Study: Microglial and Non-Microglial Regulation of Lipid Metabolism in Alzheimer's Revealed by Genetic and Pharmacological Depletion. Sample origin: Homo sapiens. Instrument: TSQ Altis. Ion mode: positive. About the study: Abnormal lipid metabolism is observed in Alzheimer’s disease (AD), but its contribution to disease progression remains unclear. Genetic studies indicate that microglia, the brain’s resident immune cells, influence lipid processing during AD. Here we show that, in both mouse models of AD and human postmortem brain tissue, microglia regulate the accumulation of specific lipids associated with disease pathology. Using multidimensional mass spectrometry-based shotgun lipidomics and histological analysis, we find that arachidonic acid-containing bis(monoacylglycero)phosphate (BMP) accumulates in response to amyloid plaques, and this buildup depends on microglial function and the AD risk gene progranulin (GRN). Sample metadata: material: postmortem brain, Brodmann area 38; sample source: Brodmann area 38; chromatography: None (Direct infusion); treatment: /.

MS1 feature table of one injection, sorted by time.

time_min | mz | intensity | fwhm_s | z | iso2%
0.57 | 965.2 | 2.4e5 | 13 | - | -
0.57 | 881.2 | 2.3e5 | 28 | - | -
0.57 | 938.1 | 2.3e5 | 21 | - | -
0.57 | 995.7 | 1.9e5 | 9 | - | -
0.57 | 936.1 | 1.8e5 | 14 | - | -
0.57 | 510.0 | 1.5e5 | 11 | - | -
0.58 | 586.9 | 2.6e5 | 7 | - | -
0.58 | 872.2 | 2.5e5 | 31 | - | -
0.58 | 909.7 | 2.4e5 | 16 | - | -
0.58 | 959.2 | 2.3e5 | 9 | - | -
0.58 | 892.3 | 2.3e5 | 15 | - | -
0.60 | 889.4 | 2.3e5 | 288 | - | -
0.62 | 867.4 | 2.6e5 | 17 | - | -
0.62 | 714.6 | 2.4e5 | 8 | - | -
0.62 | 985.6 | 2.1e5 | 22 | - | -
0.63 | 875.8 | 2.5e5 | 5 | - | -
0.63 | 996.6 | 2.5e5 | 292 | - | -
0.63 | 620.0 | 2.5e5 | 296 | - | -
0.63 | 995.1 | 2.2e5 | 10 | - | -
0.63 | 516.8 | 1.7e5 | 8 | - | -
0.65 | 876.2 | 2.4e5 | 17 | - | -
0.65 | 981.3 | 2.2e5 | 30 | - | -
0.65 | 677.3 | 2.0e5 | 7 | - | -
0.67 | 887.3 | 2.6e5 | 10 | - | -
0.67 | 553.8 | 2.4e5 | 17 | - | -
0.67 | 972.5 | 2.4e5 | 271 | - | -
0.67 | 611.5 | 1.8e5 | 10 | - | -
0.68 | 729.3 | 2.6e5 | 278 | - | -
0.68 | 624.4 | 2.6e5 | 294 | - | -
0.68 | 532.0 | 2.4e5 | 7 | - | -
0.68 | 580.2 | 2.3e5 | 10 | - | -
0.68 | 996.1 | 2.1e5 | 19 | - | -
0.68 | 991.0 | 2.1e5 | 8 | - | -
0.68 | 644.0 | 2.0e5 | 17 | - | -
0.68 | 609.9 | 1.8e5 | 7 | - | -
0.70 | 578.4 | 2.5e5 | 12 | - | -
0.70 | 521.2 | 2.1e5 | 31 | - | -
0.70 | 716.1 | 2.0e5 | 13 | - | -
0.70 | 540.3 | 1.4e5 | 10 | - | -
0.72 | 702.4 | 2.5e5 | 28 | - | -
0.72 | 905.3 | 2.3e5 | 7 | - | -
0.72 | 642.2 | 1.9e5 | 6 | - | -
0.73 | 873.5 | 2.5e5 | 29 | - | -
0.73 | 579.5 | 2.5e5 | 14 | - | -
0.73 | 867.8 | 2.1e5 | 10 | - | -
0.75 | 923.3 | 2.1e5 | 10 | - | -
0.75 | 554.5 | 2.0e5 | 28 | - | -
0.77 | 714.3 | 2.6e5 | 8 | - | -
0.77 | 940.5 | 2.4e5 | 304 | - | -
0.77 | 969.9 | 2.4e5 | 11 | - | -
0.77 | 586.2 | 2.3e5 | 31 | - | -
0.77 | 924.1 | 2.2e5 | 292 | - | -
0.78 | 954.1 | 2.3e5 | 263 | - | -
0.78 | 911.4 | 2.3e5 | 265 | - | -
0.78 | 546.4 | 2.3e5 | 10 | - | -
0.78 | 610.2 | 2.1e5 | 10 | - | -
0.78 | 541.0 | 2.1e5 | 11 | - | -
0.80 | 960.1 | 2.4e5 | 266 | - | -
0.80 | 988.7 | 2.4e5 | 10 | - | -
0.80 | 857.9 | 2.4e5 | 24 | - | -
0.80 | 690.2 | 2.3e5 | 257 | - | -
0.80 | 500.4 | 1.2e5 | 10 | - | -
0.82 | 560.3 | 2.5e5 | 26 | - | -
0.82 | 937.0 | 2.4e5 | 13 | - | -
0.82 | 672.4 | 2.3e5 | 266 | - | -
0.82 | 649.9 | 2.3e5 | 14 | - | -
0.82 | 876.6 | 2.3e5 | 255 | - | -
0.82 | 907.8 | 2.3e5 | 267 | - | -
0.82 | 517.7 | 1.7e5 | 14 | - | -
0.83 | 973.3 | 2.4e5 | 18 | - | -
0.83 | 980.3 | 2.4e5 | 266 | - | -
0.83 | 908.4 | 2.3e5 | 22 | - | -
0.83 | 985.1 | 2.3e5 | 255 | - | -
0.83 | 611.7 | 2.0e5 | 8 | - | -
0.83 | 874.9 | 1.9e5 | 5 | - | -
0.83 | 576.7 | 1.9e5 | 9 | - | -
0.83 | 522.2 | 1.9e5 | 22 | - | -
0.83 | 624.7 | 1.7e5 | 6 | - | -
0.83 | 556.1 | 1.7e5 | 8 | - | -
0.85 | 905.1 | 2.5e5 | 7 | - | -
0.85 | 640.7 | 2.4e5 | 12 | - | -
0.85 | 995.4 | 2.1e5 | 264 | - | -
0.85 | 584.0 | 2.0e5 | 38 | - | -
0.85 | 518.9 | 1.8e5 | 7 | - | -
0.87 | 646.1 | 2.4e5 | 34 | - | -
0.87 | 714.7 | 2.3e5 | 10 | - | -
0.87 | 923.6 | 2.3e5 | 9 | - | -
0.87 | 531.1 | 2.1e5 | 15 | - | -
0.87 | 956.9 | 2.1e5 | 7 | - | -
0.87 | 602.4 | 2.0e5 | 268 | - | -
0.89 | 868.3 | 2.5e5 | 14 | - | -
0.89 | 633.0 | 2.5e5 | 271 | - | -
0.89 | 902.1 | 2.5e5 | 254 | - | -
0.89 | 955.5 | 2.5e5 | 262 | - | -
0.89 | 969.6 | 2.3e5 | 14 | - | -
0.89 | 919.9 | 2.3e5 | 24 | - | -
0.89 | 979.0 | 2.2e5 | 45 | - | -
0.89 | 643.5 | 2.1e5 | 11 | - | -
0.90 | 826.8 | 2.6e5 | 256 | - | -
0.90 | 998.8 | 2.5e5 | 290 | - | -
